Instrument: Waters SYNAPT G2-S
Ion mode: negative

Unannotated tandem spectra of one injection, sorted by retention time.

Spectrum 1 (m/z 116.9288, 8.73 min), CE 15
99.9271 100
116.9259 12
116.9307 9
100.9246 5
114.9902 5

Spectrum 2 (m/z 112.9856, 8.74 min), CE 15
99.9267 100

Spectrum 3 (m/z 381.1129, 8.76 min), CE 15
185.8876 100
321.2812 92
158.0373 68
174.9852 68
178.0498 48
112.9833 48
284.8092 44
320.2794 44
183.0050 38
286.0593 36
340.1679 32

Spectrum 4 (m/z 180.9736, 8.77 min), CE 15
138.8920 100
123.0817 84
60.1494 44

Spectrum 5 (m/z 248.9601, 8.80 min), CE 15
181.9977 100
81.4391 88
83.5398 84

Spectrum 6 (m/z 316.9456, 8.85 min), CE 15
142.8781 100
112.9845 85
139.0405 66
109.0309 62
92.9194 45
169.8925 45
148.9011 40
225.8714 38
272.7929 38
302.1816 36
221.8172 34
138.9094 32

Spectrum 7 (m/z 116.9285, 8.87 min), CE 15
99.9266 100
100.9256 29
116.9278 27
95.0754 16
68.9294 11
59.0837 11
59.0698 6
83.9307 6
84.9940 6
75.9672 6
105.8836 5
100.9303 4

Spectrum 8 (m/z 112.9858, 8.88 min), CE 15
99.9276 100
100.0799 31

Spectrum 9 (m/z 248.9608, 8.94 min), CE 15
142.9551 100
230.8349 92
116.9301 72
206.8384 40
182.0360 40
179.0596 38
129.0189 32

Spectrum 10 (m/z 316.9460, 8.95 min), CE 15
231.1720 100
97.0027 54
116.9277 52
229.1639 41
272.7880 41
298.2490 38
200.8543 34
205.1539 30
163.1127 29
199.8512 27

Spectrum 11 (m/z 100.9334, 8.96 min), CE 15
99.9248 100

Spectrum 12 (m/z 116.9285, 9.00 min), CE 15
116.9273 100
99.9269 86
75.0777 73
85.0693 30
101.9169 25
100.9238 22
61.9993 20
51.9642 19
61.8938 16

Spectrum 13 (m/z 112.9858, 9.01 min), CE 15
99.9254 100
54.6826 26
78.8186 12
85.5912 12

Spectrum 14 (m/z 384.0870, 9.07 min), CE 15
384.0898 100
286.9813 40
355.0497 33
285.9830 31
353.0168 31
321.2833 29
366.0539 29
206.8498 27
338.9868 27
317.2120 26
120.9907 25
92.9191 21
236.0945 18

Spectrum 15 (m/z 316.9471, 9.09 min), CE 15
232.0380 100
115.9232 94
162.0678 87
272.7872 65
146.0113 40
291.0133 35
183.8606 32
241.2421 29
251.0541 27

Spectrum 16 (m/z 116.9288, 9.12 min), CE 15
99.9268 100
116.9306 31
88.9232 20
113.8445 13
60.0478 13
112.0391 12
72.0577 11
91.0311 9
102.0352 9
107.9229 9
78.9791 8

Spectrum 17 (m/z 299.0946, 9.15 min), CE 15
116.9282 100
253.2183 64
272.1107 56
199.7841 42
266.1537 41
271.2207 38
271.2281 33
126.0913 30
272.2297 30
253.2617 25
128.8721 23

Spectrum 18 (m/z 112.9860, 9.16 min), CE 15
99.9266 100

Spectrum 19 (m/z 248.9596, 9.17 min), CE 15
205.1600 100
112.0834 31
116.9304 21
189.1317 21
230.8374 19
208.0592 17
114.9298 16
153.0412 16
145.9028 11

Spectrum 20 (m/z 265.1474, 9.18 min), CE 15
96.9596 100
168.8629 55
139.0162 52
164.0338 39
175.8619 35
248.8258 32
160.8893 28
146.8964 24

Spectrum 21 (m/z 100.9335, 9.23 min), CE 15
83.9297 100

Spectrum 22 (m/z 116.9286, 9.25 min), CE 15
99.9259 100
116.9280 28
64.0335 24
113.0177 18
100.9255 17
52.0115 16
101.1262 16
71.0405 10
100.9218 10

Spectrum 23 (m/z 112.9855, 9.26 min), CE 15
99.9242 100

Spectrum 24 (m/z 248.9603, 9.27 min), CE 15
233.8396 100
90.5518 67
179.0691 63

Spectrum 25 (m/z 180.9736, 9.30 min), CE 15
148.8967 100
175.8482 98
106.7283 39

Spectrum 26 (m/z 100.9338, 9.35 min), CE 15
72.5720 100
57.9471 66

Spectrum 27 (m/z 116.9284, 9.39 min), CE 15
99.9253 100
116.9279 54
105.9101 14
110.8808 12
77.9405 11
55.9780 9
58.9054 8

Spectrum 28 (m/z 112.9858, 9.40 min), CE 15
99.9270 100
99.9229 61
97.9319 59
55.1890 24

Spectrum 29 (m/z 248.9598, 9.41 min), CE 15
203.1055 100

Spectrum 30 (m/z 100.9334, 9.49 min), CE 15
84.9315 100

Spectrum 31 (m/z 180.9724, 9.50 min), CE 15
140.9646 100
143.9010 86
119.0509 75
101.9351 39
109.0161 34
166.8640 32

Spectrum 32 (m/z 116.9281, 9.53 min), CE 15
99.9263 100
88.9406 31
99.9196 17
102.0478 13
99.9900 12
116.9304 12
91.0448 12
106.1464 12
58.9981 10
102.1330 9
100.0260 9
83.9308 8
72.0538 8

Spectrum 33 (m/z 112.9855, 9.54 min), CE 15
99.9265 100
67.5441 12
97.9306 11
54.6761 8
102.6788 6

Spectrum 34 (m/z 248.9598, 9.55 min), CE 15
232.8268 100
159.8912 33
211.0497 24
97.0113 21
124.0357 21
156.0507 18
148.8939 17

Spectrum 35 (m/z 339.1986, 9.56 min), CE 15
339.1964 100
183.0117 62
184.0159 10
119.0488 8
197.0286 7
170.0047 5
206.8973 5
199.8532 4
226.8630 4
189.8363 4
170.0086 3
195.0147 3
136.9152 3
155.9907 3
167.8581 3
242.9799 3
236.9903 2
296.0784 2
211.1672 2
116.9255 2
167.1084 2
182.8560 2
268.1084 2
277.2515 2
308.7739 2
170.9454 2
139.0007 2
116.9303 2
241.0825 2
302.9919 2
118.9256 2
267.9611 2
115.9197 1
177.0037 1
192.9919 1
216.9882 1

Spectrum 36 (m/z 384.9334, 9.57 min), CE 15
112.9847 100
167.1422 68
116.9278 45
252.0502 43
302.9569 39
122.0247 35
283.0808 34
206.8967 33
136.9114 32
120.8982 27
367.7120 27
161.0680 26
92.9041 22
178.0506 22
136.8904 21
306.0330 18
139.0876 17
159.0635 16
163.9189 16
263.0541 16
294.0600 14

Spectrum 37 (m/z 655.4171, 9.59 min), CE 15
655.4207 100
277.1797 99
655.4085 89
437.2536 48
347.2191 45
112.9859 40
369.1847 24
256.9932 23
130.8659 22
147.9164 20
258.1584 20
285.0060 19
136.8944 19
439.3287 19
561.1067 19
303.9651 18
238.8358 17
205.1599 17
208.1246 17
232.7659 17
347.2280 16
120.1075 16
370.1187 16
262.0934 15
407.0152 15
458.5187 15
608.1986 15
347.2134 15
315.2919 14
452.7000 14
536.8361 14
278.1813 14
246.8917 14
353.0086 14
365.3592 14
403.9838 14

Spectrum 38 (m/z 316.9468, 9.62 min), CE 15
116.9282 100
112.9875 34
290.9066 30
112.9834 27
118.9316 24
136.9115 23
303.7901 18
184.0049 17
162.9102 16
186.0950 14

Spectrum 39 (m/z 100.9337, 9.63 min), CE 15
63.7758 100
100.9335 84

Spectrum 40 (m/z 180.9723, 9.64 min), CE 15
155.4280 100
78.5204 26
116.9279 21
155.4437 18
83.0240 17
